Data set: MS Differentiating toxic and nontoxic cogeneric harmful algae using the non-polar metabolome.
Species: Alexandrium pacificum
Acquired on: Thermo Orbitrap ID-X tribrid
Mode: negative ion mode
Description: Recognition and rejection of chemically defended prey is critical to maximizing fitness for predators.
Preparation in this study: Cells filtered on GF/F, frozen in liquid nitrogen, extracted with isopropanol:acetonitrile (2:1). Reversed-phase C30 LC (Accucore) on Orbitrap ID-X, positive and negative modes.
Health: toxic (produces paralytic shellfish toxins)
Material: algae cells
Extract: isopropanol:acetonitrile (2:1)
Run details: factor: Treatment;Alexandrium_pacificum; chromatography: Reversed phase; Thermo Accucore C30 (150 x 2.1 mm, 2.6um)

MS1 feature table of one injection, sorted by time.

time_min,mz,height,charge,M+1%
2.64,781.584,4.9e5,1,38
2.64,779.604,4.8e5,1,61
2.64,739.573,4.8e5,1,67
2.64,452.383,4.8e5,-,-
2.64,651.557,4.7e5,-,-
2.64,737.594,4.6e5,-,-
2.64,795.599,4.5e5,1,49
2.64,719.547,4.4e5,-,-
2.64,711.542,4.4e5,1,48
2.64,793.620,4.4e5,-,-
2.64,567.499,4.3e5,-,-
2.64,772.477,4.2e5,-,-
2.64,763.573,4.1e5,1,43
2.64,669.531,4.1e5,-,-
2.64,231.932,4.1e5,-,-
2.64,749.594,4.0e5,-,-
2.64,793.584,3.9e5,1,51
2.64,809.615,3.9e5,-,-
2.64,781.620,3.8e5,-,-
2.64,681.567,3.8e5,-,-
2.64,807.635,3.7e5,-,-
2.64,821.615,3.6e5,-,-
2.64,749.557,3.6e5,1,45
2.64,698.521,3.6e5,1,66
2.64,581.515,3.5e5,-,-
2.64,683.546,3.4e5,-,-
2.64,717.435,3.4e5,-,-
2.64,619.494,3.2e5,-,-
2.64,498.462,3.1e5,-,-
2.64,854.477,3.1e5,-,-
2.64,897.504,3.0e5,-,-
2.64,633.510,3.0e5,-,-
2.64,851.626,3.0e5,-,-
2.64,823.594,2.9e5,-,-
2.64,903.536,2.9e5,-,-
2.64,725.594,2.8e5,-,-
2.64,661.505,2.7e5,-,-
2.64,498.389,2.7e5,-,-
2.64,783.599,2.7e5,-,-
2.64,839.626,2.6e5,-,-
2.64,805.620,2.6e5,-,-
2.64,807.563,2.6e5,-,-
2.64,863.626,2.6e5,-,-
2.64,837.646,2.6e5,-,-
2.64,821.652,2.6e5,-,-
2.64,823.631,2.5e5,-,-
2.64,625.541,2.5e5,-,-
2.64,853.641,2.5e5,-,-
2.64,865.641,2.4e5,-,-
2.64,685.407,2.4e5,-,-
2.64,293.176,2.4e5,-,-
2.64,383.353,2.3e5,-,-
2.64,819.599,2.3e5,-,-
2.64,620.497,2.2e5,-,-
2.64,719.583,2.1e5,-,-
2.64,655.552,2.1e5,-,-
2.64,733.562,2.0e5,-,-
2.64,835.631,2.0e5,-,-
2.64,805.584,2.0e5,-,-
2.64,651.447,2.0e5,-,-
2.64,749.484,1.9e5,-,-
2.65,679.552,6.7e5,1,34
2.65,656.456,4.4e5,-,-
2.65,883.590,4.0e5,-,-
2.65,807.599,3.6e5,-,-
2.65,697.562,3.2e5,-,-
2.65,587.408,2.9e5,-,-
2.65,575.468,2.8e5,-,-
2.65,705.567,2.8e5,-,-
2.65,377.273,2.8e5,-,-
2.65,650.544,2.6e5,-,-
2.65,909.481,2.0e5,-,-
2.65,769.584,1.9e5,-,-
2.65,698.485,7.3e5,1,55
2.65,255.233,6.2e5,-,-
2.66,929.528,9.9e5,1,43
2.66,1043.520,9.6e5,-,-
2.66,902.549,4.4e5,-,-
2.66,927.634,4.1e5,-,-
2.66,1089.510,3.3e5,1,78
2.66,761.466,3.2e5,-,-
2.66,1185.768,2.7e5,1,112
2.66,737.455,1.6e5,-,-
2.67,1689.972,8.4e5,1,67
2.67,755.474,7.3e5,-,-
2.67,992.523,2.3e5,-,-
2.67,713.402,2.2e5,-,-
2.67,1565.965,1.8e5,-,-
2.67,797.443,1.8e5,-,-
2.67,763.480,1.5e5,-,-
2.68,883.467,3.7e5,-,-
2.68,597.391,2.9e5,-,-
2.68,783.436,2.7e5,1,51
2.69,672.488,3.7e5,-,-
2.69,695.453,3.4e5,1,48
2.69,891.657,2.6e5,-,-
2.69,750.597,1.9e5,-,-
2.70,479.339,7.2e5,1,31
2.70,281.249,3.9e5,-,-
2.70,652.479,2.3e5,-,-
2.71,1044.524,6.2e5,-,-
2.71,769.466,2.2e5,-,-
2.71,753.412,1.4e5,-,-
2.72,1022.658,6.0e5,1,70
2.72,775.456,2.9e5,-,-
2.72,576.430,2.6e5,-,-
2.72,687.505,2.4e5,-,-
2.72,327.233,2.3e5,-,-
2.72,1304.674,2.3e5,-,-
2.72,774.574,2.0e5,-,-
2.73,522.381,9.3e5,-,-
2.73,623.393,9.2e5,1,37
2.73,669.458,4.1e5,-,-
2.73,774.516,3.8e5,-,-
2.73,527.396,3.3e5,-,-
2.73,867.559,3.2e5,1,59
2.73,671.453,2.9e5,-,-
2.73,838.496,2.9e5,-,-
2.73,836.508,2.4e5,-,-
2.73,156.981,1.9e5,-,-
2.73,709.421,1.8e5,-,-
2.73,780.608,1.7e5,-,-
2.73,936.606,1.5e5,-,-
2.73,738.597,1.5e5,-,-
2.73,455.411,1.5e5,-,-
2.74,719.453,9.5e5,1,53
2.74,341.269,8.4e5,-,-
2.74,658.482,7.8e5,1,35
2.74,637.468,7.8e5,1,49
2.74,369.337,7.7e5,1,18
2.74,577.483,7.6e5,1,53
2.74,497.458,7.4e5,-,-
2.74,439.416,6.3e5,1,33
2.74,855.595,5.5e5,1,52
2.74,837.548,5.4e5,1,60
2.74,452.383,5.4e5,-,-
2.74,510.426,5.3e5,-,-
2.74,913.601,5.2e5,1,59
2.74,865.543,5.0e5,1,51
2.74,853.478,4.1e5,-,-
2.74,809.449,4.0e5,1,78
2.74,663.484,3.6e5,-,-
2.74,635.416,3.5e5,-,-
2.74,780.521,3.4e5,-,-
2.74,1165.617,3.2e5,-,-
2.74,887.541,3.0e5,1,55
2.74,636.529,2.9e5,-,-
2.74,383.316,2.8e5,-,-
2.74,395.353,2.8e5,-,-
2.74,457.298,2.7e5,-,-
2.74,637.385,2.7e5,-,-
2.74,879.559,2.6e5,-,-
2.74,1045.530,2.6e5,-,-
2.74,631.458,2.6e5,-,-
2.74,790.498,2.4e5,-,-
2.74,650.508,2.4e5,-,-
2.74,440.383,2.3e5,-,-
2.74,665.463,2.2e5,-,-
2.74,673.480,2.1e5,-,-
2.74,721.526,2.0e5,-,-
2.74,482.394,1.8e5,-,-
2.74,1023.223,1.8e5,-,-
2.74,805.490,1.5e5,-,-
2.75,787.464,5.4e5,1,51
2.75,587.431,5.2e5,-,-
2.75,917.552,4.8e5,-,-
2.75,159.975,4.0e5,-,-
2.75,759.482,3.3e5,-,-
2.75,685.490,3.3e5,-,-
2.75,731.474,3.3e5,-,-
2.75,713.463,3.1e5,-,-
2.75,757.466,2.9e5,-,-
2.75,989.548,2.7e5,-,-
2.75,684.487,2.6e5,-,-
2.75,682.472,2.6e5,-,-
2.75,649.408,2.5e5,-,-
2.75,622.513,2.4e5,-,-
2.75,785.452,2.2e5,-,-
2.75,678.539,1.9e5,-,-
2.75,696.514,1.8e5,-,-
2.75,653.572,1.5e5,-,-
2.76,873.504,6.0e5,1,55
2.76,507.222,5.9e5,-,-
2.76,738.457,5.1e5,1,61
2.76,1744.015,4.2e5,1,97
2.76,699.423,4.1e5,1,66
2.76,1131.753,3.4e5,-,-
2.76,443.273,2.7e5,-,-
2.76,697.407,2.6e5,-,-
2.76,611.516,1.4e5,-,-
2.76,851.564,3.5e5,-,-
2.76,682.534,2.2e5,-,-
2.76,598.513,1.6e5,-,-
2.77,828.454,8.1e5,1,52
2.77,710.485,4.2e5,1,63
2.77,1532.926,2.0e5,-,-
2.77,714.467,1.5e5,-,-
2.78,1004.558,7.6e5,-,-
2.78,1768.015,6.8e5,1,108
2.78,765.459,4.1e5,-,-
2.78,457.402,3.4e5,-,-
2.78,766.461,3.3e5,-,-
2.78,857.506,2.7e5,-,-
2.78,668.519,1.7e5,-,-
2.78,700.456,1.7e5,-,-
2.79,835.525,8.4e5,1,47
2.79,858.574,5.6e5,1,64
2.79,682.526,5.2e5,1,56
2.79,735.436,2.5e5,-,-
2.79,991.519,1.6e5,-,-
2.80,657.412,9.3e5,1,36
2.80,480.370,5.6e5,-,-
2.80,821.553,2.2e5,-,-
2.80,1013.549,2.1e5,-,-
2.80,694.490,1.4e5,-,-
2.81,780.473,5.5e5,1,53
2.81,656.466,4.3e5,-,-
2.81,561.416,3.4e5,-,-
2.82,833.509,7.9e5,1,34
2.82,689.463,5.8e5,-,-
2.82,565.520,5.7e5,1,30
2.82,509.459,5.6e5,-,-
2.82,861.593,5.6e5,1,49
2.82,637.432,4.8e5,1,46
2.82,715.418,3.3e5,1,41
2.82,595.530,2.9e5,-,-
2.82,667.422,2.0e5,-,-
2.82,805.524,1.5e5,-,-
2.82,707.474,1.5e5,-,-
2.82,752.577,1.4e5,-,-
2.83,541.412,5.1e5,1,27
2.83,862.548,4.5e5,1,62
2.83,881.575,4.4e5,1,49
2.83,967.666,3.9e5,1,69
2.83,451.416,2.6e5,-,-
2.83,649.468,2.5e5,-,-
2.83,853.543,1.9e5,-,-
2.83,299.099,1.6e5,-,-
2.83,693.494,1.6e5,-,-
2.83,397.369,1.4e5,-,-
2.83,697.468,1.4e5,-,-
2.84,825.471,5.6e5,1,56
2.84,563.504,4.3e5,-,-
2.84,727.500,1.9e5,-,-
2.84,764.613,1.6e5,-,-
2.84,621.437,1.4e5,-,-
2.85,1073.558,1.8e5,-,-
2.85,681.494,1.4e5,-,-
2.86,634.468,6.3e5,1,34
2.86,664.479,5.0e5,-,-
2.86,533.459,4.8e5,-,-
2.86,756.527,3.9e5,1,53
2.86,733.490,2.6e5,-,-
2.86,397.238,1.7e5,-,-
2.86,806.917,1.4e5,-,-
2.87,993.536,9.5e5,1,52
2.87,830.470,6.6e5,1,41
2.87,957.559,6.2e5,1,61
2.87,1916.125,6.0e5,1,135
2.87,861.483,4.4e5,1,58
2.87,957.551,2.8e5,-,-
2.87,590.445,2.8e5,-,-
2.87,931.689,1.9e5,1,80
2.87,1118.545,1.8e5,-,-
2.87,788.486,1.7e5,-,-
2.87,868.486,1.7e5,-,-
2.88,563.431,8.0e5,1,30
2.88,839.564,6.6e5,1,50
2.88,767.475,3.7e5,1,62
2.88,723.483,3.6e5,-,-
2.88,1726.042,3.5e5,1,91
2.88,911.585,2.6e5,1,74
2.88,820.122,1.4e5,-,-
2.88,680.511,4.8e5,1,35
2.88,173.435,4.8e5,-,-
2.88,783.506,3.2e5,1,57
2.88,505.333,3.0e5,-,-
2.88,534.462,2.0e5,-,-
2.88,677.440,1.7e5,-,-
2.88,1850.799,1.5e5,-,-
2.88,761.488,1.5e5,-,-
2.88,767.462,1.4e5,-,-
2.89,637.541,7.2e5,-,-
2.89,580.339,4.8e5,1,24
2.89,589.447,3.9e5,-,-
2.89,466.399,3.8e5,-,-
2.89,703.456,3.5e5,-,-
2.89,1037.240,2.5e5,-,-
2.89,796.468,2.3e5,-,-
2.89,1117.542,2.2e5,-,-
2.89,735.505,2.1e5,-,-
2.89,596.534,2.0e5,-,-
2.89,753.414,2.0e5,-,-
2.89,785.429,1.6e5,-,-
2.89,958.544,1.5e5,-,-
2.89,678.539,1.5e5,-,-
2.89,791.605,1.4e5,-,-
2.90,724.501,4.2e5,1,37
2.90,664.451,1.7e5,-,-
2.91,680.474,4.5e5,1,23
2.91,597.510,3.7e5,-,-
2.91,564.507,2.9e5,-,-
2.91,527.396,2.1e5,-,-
2.91,750.477,2.1e5,-,-
2.91,745.468,1.9e5,-,-
2.91,662.464,1.6e5,-,-
2.92,521.459,9.6e5,1,26
2.92,1027.564,6.2e5,1,46
2.92,625.385,2.8e5,-,-
2.92,787.467,2.6e5,1,71
2.92,637.385,2.4e5,-,-
2.92,927.533,1.8e5,-,-
2.92,789.537,1.6e5,-,-
2.92,787.513,1.4e5,-,-
2.93,639.447,8.8e5,1,39
2.93,950.600,3.4e5,1,63
2.93,669.437,2.6e5,-,-
2.93,653.572,2.0e5,-,-
2.93,711.506,1.6e5,-,-
2.94,898.626,7.5e5,1,56
2.94,655.413,3.6e5,1,49
2.94,711.422,3.0e5,-,-
2.94,1047.552,3.0e5,1,48
2.94,463.416,2.6e5,-,-
2.95,547.475,3.1e5,1,38
2.95,1002.689,2.5e5,1,70
2.95,871.509,1.8e5,2,89
2.96,823.569,9.1e5,1,47
2.96,462.359,8.0e5,1,31
2.96,664.479,6.6e5,1,46
2.96,867.559,6.2e5,1,56
2.96,577.483,5.5e5,-,-
2.96,778.457,5.5e5,1,35
2.96,611.525,4.7e5,1,49
2.96,689.500,3.1e5,1,33
2.96,527.353,2.5e5,-,-
2.96,770.542,2.3e5,-,-
2.96,749.451,2.0e5,-,-
2.96,355.285,2.0e5,-,-
2.96,560.398,1.9e5,-,-
2.96,865.543,1.7e5,-,-
2.96,696.514,1.7e5,-,-
2.96,732.467,1.6e5,-,-
2.96,159.975,1.5e5,-,-
2.97,705.429,8.5e5,1,54
2.97,565.447,7.0e5,1,35
2.97,467.448,5.0e5,1,50
2.97,877.588,4.0e5,1,40
2.97,623.452,3.8e5,1,38
2.97,806.564,3.5e5,-,-
2.97,426.367,3.4e5,-,-
2.97,409.369,2.8e5,-,-
2.97,695.583,2.7e5,-,-
2.97,884.486,2.1e5,-,-
2.97,678.495,2.0e5,-,-
2.97,787.522,1.9e5,1,37
2.97,882.578,1.6e5,-,-
2.97,341.004,1.5e5,-,-
2.98,853.579,3.9e5,1,52
2.98,686.477,3.2e5,1,32
2.98,805.467,2.8e5,-,-
2.98,827.496,2.8e5,-,-
2.98,828.499,2.6e5,-,-
2.98,1255.670,2.2e5,1,80
2.98,525.490,2.0e5,-,-
2.98,658.482,1.8e5,-,-
2.98,769.466,1.5e5,-,-
2.98,555.490,1.4e5,-,-
2.99,907.483,9.0e5,1,54
2.99,668.510,6.9e5,1,47
2.99,953.473,4.5e5,1,68
2.99,913.601,2.1e5,-,-
2.99,856.485,1.9e5,-,-
2.99,665.417,1.5e5,-,-
2.99,829.467,7.4e5,1,50
2.99,695.510,5.8e5,-,-
2.99,1609.992,2.2e5,1,93
2.99,591.463,2.1e5,-,-
3.00,618.458,4.6e5,1,37
3.00,1631.980,4.4e5,1,113
3.00,843.437,1.6e5,-,-
3.00,828.518,1.6e5,-,-
3.00,793.490,1.5e5,-,-
3.00,883.626,1.4e5,-,-
3.01,1732.012,4.8e5,1,104
3.01,1824.077,2.9e5,1,96
3.01,172.830,2.7e5,-,-
3.01,651.484,2.4e5,1,41
3.01,858.574,1.7e5,-,-
3.01,346.177,1.6e5,-,-
3.02,170.833,4.8e5,-,-
3.02,741.495,4.1e5,1,44
3.02,940.513,3.1e5,1,30
3.02,168.836,2.6e5,-,-
3.02,586.414,1.6e5,-,-
3.02,1005.502,1.5e5,-,-
3.02,905.471,1.4e5,-,-
3.03,383.353,9.6e5,1,30
3.03,851.495,5.3e5,1,51
3.03,197.808,4.7e5,-,-
